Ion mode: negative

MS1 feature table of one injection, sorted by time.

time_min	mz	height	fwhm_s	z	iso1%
3.15	367.106	1.0e1	5	-	-
3.15	423.039	5.3e1	5	-	-
3.15	414.025	4.1e1	3	-	-
3.16	393.097	5.2e1	4	-	-
3.16	278.982	3.7e1	3	-	-
3.16	378.056	3.4e1	2	-	-
3.16	379.057	3.1e1	3	-	-
3.16	451.017	2.5e1	3	-	-
3.16	474.014	2.3e1	3	-	-
3.16	415.021	1.5e1	3	-	-
3.17	377.053	6.6e1	4	-	-
3.17	101.024	4.9e1	2	-	-
3.17	161.044	1.3e1	5	-	-
3.20	411.924	5.0e1	3	-	-
3.20	342.996	2.5e1	3	-	-
3.20	833.233	8.6e1	3	-	-
3.20	382.955	6.6e1	2	-	-
3.20	409.926	4.7e1	3	-	-
3.20	425.997	2.2e1	4	-	-
3.20	401.032	2.1e1	4	-	-
3.20	406.017	1.8e1	4	-	-
3.20	121.028	1.3e1	4	-	-
3.21	109.029	7.4e1	3	-	-
3.21	340.997	4.4e1	4	-	-
3.21	183.009	1.5e1	8	-	-
3.22	359.020	1.2e1	2	-	-
3.22	151.042	1.1e1	4	-	-
3.23	135.044	7.0e1	3	-	-
3.23	191.038	2.6e1	4	-	-
3.23	455.211	1.0e1	4	-	-
3.26	116.071	8.0e0	2	-	-
3.26	514.155	8.3e1	2	-	-
3.26	102.951	1.4e1	7	-	-
3.27	267.087	8.6e1	2	-	-
3.27	507.181	4.2e1	3	-	-
3.27	475.142	3.8e1	2	-	-
3.27	482.051	1.4e1	4	-	-
3.27	132.869	1.1e1	8	-	-
3.28	358.029	5.6e1	23	-	-
3.29	137.008	4.3e1	8	-	-
3.29	465.987	1.5e1	3	-	-
3.29	612.140	1.1e1	5	-	-
3.31	470.039	7.3e1	2	-	-
3.31	1091.301	3.1e1	3	-	-
3.31	767.143	2.9e1	3	-	-
3.31	811.198	1.9e1	3	-	-
3.32	620.015	9.1e0	5	-	-
3.33	569.186	8.6e1	4	-	-
3.34	581.185	5.6e1	2	-	-
3.34	133.013	2.4e1	3	-	-
3.34	116.929	2.3e1	6	-	-
3.37	1009.183	6.5e1	2	-	-
3.37	1136.089	5.3e1	3	-	-
3.37	965.128	4.2e1	5	-	-
3.37	831.018	2.5e1	5	-	-
3.37	1496.206	2.4e1	3	-	-
3.37	590.058	2.3e1	2	-	-
3.38	1092.051	7.2e1	3	-	-
3.38	928.098	4.2e1	4	-	-
3.38	766.038	1.3e1	3	-	-
3.39	545.016	8.9e1	4	-	-
3.39	205.045	7.8e1	3	-	-
3.39	480.055	7.6e1	3	-	-
3.39	248.846	7.1e1	5	-	-
3.39	445.042	6.9e1	4	-	-
3.39	863.217	5.0e1	3	-	-
3.39	813.141	4.8e1	4	-	-
3.39	973.164	3.9e1	3	-	-
3.39	195.030	3.2e1	3	-	-
3.39	921.065	3.2e1	4	-	-
3.39	947.024	1.5e1	3	-	-
3.40	609.111	5.7e1	3	-	-
3.40	945.168	5.6e1	4	-	-
3.40	934.086	5.1e1	3	-	-
3.40	448.394	5.0e1	3	-	-
3.40	345.912	4.1e1	4	-	-
3.40	448.568	3.9e1	3	-	-
3.41	576.112	8.6e1	3	-	-
3.41	951.042	7.0e1	3	-	-
3.41	935.080	6.7e1	3	-	-
3.41	920.085	6.3e1	5	-	-
3.41	1047.008	4.9e1	3	-	-
3.41	642.996	3.8e1	3	-	-
3.41	1046.013	3.1e1	4	-	-
3.41	641.062	3.0e1	5	-	-
3.41	346.814	2.5e1	3	-	-
3.41	152.894	2.5e1	8	-	-
3.41	654.139	2.4e1	3	-	-
3.41	707.050	1.8e1	5	-	-
3.42	477.033	6.6e1	3	-	-
3.42	481.047	5.4e1	5	-	-
3.42	952.010	2.4e1	3	-	-
3.42	800.044	7.8e1	3	-	-
3.42	597.938	3.4e1	4	-	-
3.42	517.010	1.4e1	3	-	-
3.43	659.090	1.8e1	3	-	-
3.44	772.239	7.3e1	3	-	-
3.44	535.990	4.8e1	2	-	-
3.44	582.975	1.7e1	3	-	-
3.44	170.836	1.5e1	4	-	-
3.45	530.036	7.4e1	4	-	-
3.45	179.070	3.6e1	3	-	-
3.46	518.006	1.6e1	5	-	-
3.48	784.146	6.3e1	18	-	-
3.48	551.174	7.1e1	4	-	-
3.48	103.919	8.2e0	5	-	-
3.49	277.072	8.0e1	2	-	-
3.49	295.082	5.0e1	3	-	-
3.49	116.927	2.6e1	10	-	-
3.49	445.034	1.9e1	4	-	-
3.49	402.101	1.7e1	3	-	-
3.50	611.143	2.5e1	4	-	-
3.51	152.898	1.2e1	6	-	-
3.52	205.049	1.5e1	7	-	-
3.53	473.995	1.4e1	6	-	-
3.53	183.013	1.7e1	5	-	-
3.54	643.141	8.1e0	5	-	-
3.55	135.043	6.2e1	7	-	-
3.55	530.031	4.9e1	4	-	-
3.55	205.055	1.8e1	5	-	-
3.55	424.035	1.7e1	3	-	-
3.55	509.037	1.3e1	4	-	-
3.56	279.147	6.2e1	3	-	-
3.56	680.222	5.9e1	4	-	-
3.56	378.063	4.7e1	4	-	-
3.56	293.123	4.3e1	3	-	-
3.56	465.054	3.0e1	3	-	-
3.56	853.164	1.9e1	4	-	-
3.56	817.242	1.6e1	4	-	-
3.56	824.145	9.2e0	4	-	-
3.56	113.023	8.8e0	5	-	-
3.57	161.037	1.2e1	4	-	-
3.58	648.195	5.7e1	3	1	45
3.58	499.144	1.4e1	4	-	-
3.58	495.046	8.1e0	4	-	-
3.58	101.021	8.1e0	5	-	-
3.59	610.151	3.4e1	4	-	-
3.59	456.097	2.5e1	5	-	-
3.59	381.086	1.4e1	2	-	-
3.59	137.010	6.1e1	15	-	-
3.60	337.103	4.2e1	4	-	-
3.60	444.095	1.6e1	5	-	-
3.61	175.058	1.6e1	4	-	-
3.61	103.914	8.1e0	2	-	-
3.62	497.130	4.1e1	3	-	-
3.62	493.106	3.4e1	5	-	-
3.62	107.047	9.1e0	5	-	-
3.63	315.031	5.8e1	3	-	-
3.63	1133.293	5.3e1	4	-	-
3.63	439.026	9.1e0	3	-	-
3.64	151.040	2.1e1	7	-	-
3.64	1154.307	2.6e1	4	-	-
3.65	464.060	1.0e1	3	-	-
3.65	754.224	1.0e1	4	-	-
3.66	170.840	1.2e1	4	-	-
3.67	719.241	3.5e1	3	-	-
3.67	371.099	3.2e1	4	-	-
3.67	306.079	1.1e1	2	-	-
3.68	736.159	5.3e1	3	-	-
3.68	729.251	3.3e1	3	-	-
3.68	472.041	1.0e1	7	-	-
3.69	205.051	3.2e1	4	-	-
3.70	248.067	6.1e1	3	-	-
3.70	164.047	2.5e1	4	-	-
3.70	265.070	4.6e1	4	-	-
3.70	387.123	2.7e1	3	-	-
3.70	190.048	2.3e1	3	-	-
3.70	170.830	1.2e1	4	-	-
3.71	358.031	4.9e1	3	-	-
3.71	449.057	3.5e1	8	-	-
3.71	624.173	1.2e1	4	-	-
3.71	463.063	9.1e0	5	-	-
3.72	352.105	2.8e1	2	-	-
3.72	355.105	2.5e1	4	-	-
3.72	451.048	2.4e1	5	-	-
3.73	102.950	1.6e1	4	-	-
3.74	1178.360	6.5e1	2	-	-
3.74	807.194	6.4e1	4	1	58
3.75	793.125	8.9e1	3	-	-
3.75	777.183	8.9e1	3	-	-
3.75	778.196	4.7e1	2	-	-
3.75	830.108	3.6e1	4	-	-
3.75	1109.267	2.8e1	4	-	-
3.75	836.131	2.5e1	3	-	-
3.75	842.128	2.4e1	4	-	-
3.75	1232.305	2.1e1	3	-	-
3.75	451.038	1.9e1	3	-	-
3.75	866.085	1.6e1	3	-	-
3.75	132.868	1.2e1	5	-	-
3.75	120.013	1.0e1	4	-	-
3.75	733.272	2.4e1	4	-	-
3.75	251.091	2.1e1	4	-	-
3.75	810.149	1.2e1	3	-	-
3.75	755.201	1.2e1	6	-	-
3.76	1138.214	5.4e1	3	-	-
3.76	784.135	4.5e1	5	-	-
3.76	161.046	3.5e1	9	-	-
3.76	103.921	1.0e1	3	-	-
3.77	101.023	2.4e1	3	-	-
3.78	611.164	3.4e1	6	-	-
